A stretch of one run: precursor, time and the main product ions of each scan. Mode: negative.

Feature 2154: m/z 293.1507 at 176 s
96.961	1000
96.965	333
192.049	333
236.117	333
237.064	333

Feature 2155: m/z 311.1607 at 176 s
42.998	1000
111.055	1000
135.048	1000
147.043	1000
150.035	1000
235.138	1000
250.065	1000
293.179	1000
311.156	1000

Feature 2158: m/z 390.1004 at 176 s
44.996	152
74.025	303
86.028	152
100.037	152
111.054	303
113.021	152
134.044	152
134.050	152
142.062	152
148.073	152
150.095	152
163.006	152
166.115	152
166.126	152
178.114	152
199.088	303
210.146	152
230.046	152
233.087	152
235.144	1000
255.058	152
267.159	152
267.198	152
272.071	303
299.154	303
302.067	152
314.083	152
327.069	152

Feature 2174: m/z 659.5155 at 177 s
78.958	7
168.041	29
283.241	7
327.239	7
524.270	5
657.437	7
659.510	1000

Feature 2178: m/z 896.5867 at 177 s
659.514	198
858.585	30
860.603	188
883.529	667
884.535	73
884.569	30
896.578	1000

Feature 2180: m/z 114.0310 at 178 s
42.002	1000

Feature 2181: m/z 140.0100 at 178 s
42.000	500
81.953	1000

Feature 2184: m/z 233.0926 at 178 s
91.054	500
102.000	500
119.037	500
126.003	1000
196.913	1000
214.916	500

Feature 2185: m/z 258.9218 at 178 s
43.000	750
74.023	500
112.116	250
196.897	250
198.953	250
214.908	1000
233.154	500
233.162	500
240.907	250

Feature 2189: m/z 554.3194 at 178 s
177.990	127
224.071	255
229.190	127
242.075	127
255.231	255
260.919	127
279.233	636
279.247	255
283.232	255
285.250	127
327.209	127
327.242	382
328.221	127
329.243	1000
357.269	127
436.291	127
478.296	127
480.305	255
492.337	127
504.307	509
505.298	127
552.310	382
554.320	382

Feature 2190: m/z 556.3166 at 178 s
224.067	47
281.246	1000
506.316	686
507.322	59

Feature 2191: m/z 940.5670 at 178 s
224.063	13
224.076	13
242.070	13
279.228	13
281.251	243
282.242	13
282.261	13
327.224	13
331.260	13
504.717	13
506.328	303
507.315	13
940.559	1000

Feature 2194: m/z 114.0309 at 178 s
42.001	1000
114.032	69

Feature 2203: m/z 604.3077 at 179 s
283.241	117
304.235	78
327.234	365
329.250	335
528.299	78
552.310	1000
554.323	266
555.336	78

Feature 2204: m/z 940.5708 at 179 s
242.081	14
283.241	14
327.232	29
328.229	14
329.240	29
329.256	29
552.304	29
552.337	14
553.312	14
554.317	43
554.337	43
602.399	14
940.563	1000

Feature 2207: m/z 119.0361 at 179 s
59.014	1000

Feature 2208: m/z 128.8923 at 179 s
59.013	1000
128.888	500

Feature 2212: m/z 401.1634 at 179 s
99.053	45
99.062	45
143.045	176
214.052	67
230.070	45
257.111	1000
258.117	45
272.073	45
355.050	45

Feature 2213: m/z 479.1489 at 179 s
255.233	48
257.106	84
282.249	74
344.095	1000
479.145	256

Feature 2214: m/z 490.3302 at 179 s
70.949	64
78.958	128
92.930	64
134.047	64
168.041	128
193.984	64
196.033	64
197.959	64
198.953	64
224.065	128
246.977	64
254.213	128
265.252	128
281.239	128
282.244	128
283.253	64
343.009	64
344.092	1000
401.233	64
419.253	64
454.229	64
454.960	64
479.142	257
479.164	128
479.333	64
480.130	64
490.329	681

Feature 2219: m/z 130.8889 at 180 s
130.889	1000

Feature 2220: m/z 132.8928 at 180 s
78.962	667
97.929	1000

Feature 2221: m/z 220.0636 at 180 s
46.997	1000
61.983	500
118.025	500
132.898	500
148.044	500
177.027	500

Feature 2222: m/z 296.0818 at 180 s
94.039	1000
120.617	1000
126.066	1000
220.168	1000

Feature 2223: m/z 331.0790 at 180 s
59.010	63
66.037	63
74.023	126
78.033	126
82.028	126
94.030	189
110.021	126
122.019	63
124.039	126
146.093	63
154.058	63
214.919	126
221.128	63
229.061	63
230.057	63
231.064	63
232.920	63
258.923	1000
259.919	63

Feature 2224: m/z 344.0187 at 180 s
92.929	333
94.924	667
142.060	333
160.973	1000
171.050	333
186.057	667
198.949	333
214.056	667
230.059	333
257.113	667
258.921	667
259.912	333
276.927	333
282.070	333
308.041	667
313.239	333

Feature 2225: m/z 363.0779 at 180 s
42.996	500
71.014	500
113.021	500
134.047	1000
157.022	500
186.057	500
228.058	500
231.066	500
245.049	500
281.091	500
284.098	500
293.148	500
317.063	500

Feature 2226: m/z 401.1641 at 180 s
58.030	65
99.055	129
143.050	305
214.056	161
257.115	1000

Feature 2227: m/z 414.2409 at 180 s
42.002	132
120.980	263
134.045	658
135.046	132
143.040	132
146.059	132
204.065	395
214.052	132
257.115	1000
261.001	132
279.003	132
279.015	132
319.249	263
336.256	263
336.271	395
380.240	263
380.257	263
395.957	132

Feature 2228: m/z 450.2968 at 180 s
75.010	200
113.024	400
134.049	400
140.004	200
196.039	400
214.052	200
215.028	200
224.065	600
224.076	400
225.068	200
228.065	200
253.212	400
253.226	400
257.115	400
316.078	200
336.256	200
432.894	200
450.297	1000

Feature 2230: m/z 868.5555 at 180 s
242.082	72
253.210	72
255.233	592
305.244	145
450.261	72
478.297	145
478.334	72
480.272	72
480.303	1000
480.333	215
832.526	72
832.579	289
832.607	145

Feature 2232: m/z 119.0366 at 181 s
59.015	1000

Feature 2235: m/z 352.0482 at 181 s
101.007	1000
120.974	500
127.997	500
134.049	500
158.039	500
212.051	500
214.095	500
231.073	500
316.028	500
334.036	1000

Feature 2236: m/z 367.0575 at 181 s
41.995	333
59.016	667
74.025	333
94.028	667
122.021	333
154.048	333
198.042	1000
221.122	333
241.075	667

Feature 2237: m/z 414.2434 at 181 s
42.000	200
111.054	200
120.974	200
134.045	1000
185.035	200
204.065	200
220.122	200
279.015	400
319.231	400
319.246	400
336.258	400
336.279	400
368.258	200
380.248	800

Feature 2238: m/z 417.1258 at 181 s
59.012	85
142.065	85
230.066	426
287.052	85
287.066	341
336.271	170
355.095	85
417.130	1000

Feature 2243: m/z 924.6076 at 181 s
281.247	121
504.295	60
506.284	60
506.319	242
507.331	60
773.506	60
860.521	594
860.550	355
860.604	532
860.620	240
861.486	60
861.507	240
861.577	240
886.577	60
886.627	181
888.586	60
888.653	121
924.601	1000

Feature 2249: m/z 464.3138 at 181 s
78.959	94
96.925	23
96.965	47
125.022	23
128.039	70
140.009	23
140.977	70
142.972	47
152.993	23
168.041	94
187.053	23
193.986	23
195.977	47
196.031	164
197.967	47
198.036	23
224.069	212
237.181	23
239.219	23
239.235	94
241.066	23
267.237	47
267.265	70
267.278	47
303.975	47
375.234	70
393.232	23
464.307	1000

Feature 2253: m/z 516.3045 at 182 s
70.945	45
168.041	90
193.970	45
193.978	45
195.971	135
197.971	45
224.053	45
224.071	135
239.239	45
246.977	90
248.970	45
281.232	45
281.251	180
303.983	45
462.840	45
464.310	1000
464.353	89
465.295	45
465.322	90
466.287	90
506.293	45
506.350	45

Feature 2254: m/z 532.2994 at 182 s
92.930	53
195.970	53
208.840	53
241.210	53
255.226	1000
257.237	53
307.237	53
307.257	212
308.258	53
335.295	106
464.313	409
466.302	106
480.305	641
481.304	53
482.306	159
515.003	53

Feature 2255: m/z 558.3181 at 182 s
224.067	61
242.075	41
255.235	82
281.246	965
282.246	102
283.267	136
303.229	61
335.285	41
361.302	41
464.316	41
480.296	82
480.327	41
500.285	41
506.331	1000
507.315	82
507.334	41
508.332	407
508.370	40
532.318	41

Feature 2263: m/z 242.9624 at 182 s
42.000	400
43.001	600
66.034	200
71.022	200
78.964	600
82.029	200
97.005	1000
110.024	200
114.032	800
157.074	400
159.065	400

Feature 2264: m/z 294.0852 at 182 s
94.036	1000
94.046	1000
96.961	1000
111.020	500
119.051	500
124.052	500
132.042	500
232.131	500

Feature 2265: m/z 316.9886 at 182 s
40.020	500
41.995	500
74.022	500
94.925	500
99.054	500
116.927	1000
149.042	500
205.096	500
207.111	500

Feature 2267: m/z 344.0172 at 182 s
74.022	333
92.929	333
94.027	333
115.046	333
142.062	333
186.047	333
198.949	333
257.111	333
258.919	1000
282.074	333
290.033	667
325.985	333

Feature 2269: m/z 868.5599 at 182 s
92.926	28
143.031	55
267.237	83
492.303	55
492.319	55
492.337	28
492.372	28
832.566	138
832.615	28
833.564	28
833.584	28
868.548	1000

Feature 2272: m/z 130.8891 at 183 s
79.956	1000

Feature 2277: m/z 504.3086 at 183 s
224.069	43
242.088	43
255.233	1000
256.226	43
279.233	484
281.246	43
283.260	86
283.277	43
307.247	43
307.270	64
344.087	43
345.089	43
480.299	225
504.313	86

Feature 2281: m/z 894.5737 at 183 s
858.593	173
883.550	75
885.543	1000
886.547	117
894.568	863

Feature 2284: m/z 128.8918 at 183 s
128.893	1000

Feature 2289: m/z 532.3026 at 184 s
253.217	89
255.235	1000
256.246	53
305.246	53
307.260	53
478.287	53
480.305	925
482.309	53

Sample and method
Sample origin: Homo sapiens
MS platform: ABI Sciex 6600 TripleTOF
Strain: PLC/PRF/5 (PLC) hepatocellular carcinoma cell line
Material: Cultured cells
Genotype: circLARP2 knockout
This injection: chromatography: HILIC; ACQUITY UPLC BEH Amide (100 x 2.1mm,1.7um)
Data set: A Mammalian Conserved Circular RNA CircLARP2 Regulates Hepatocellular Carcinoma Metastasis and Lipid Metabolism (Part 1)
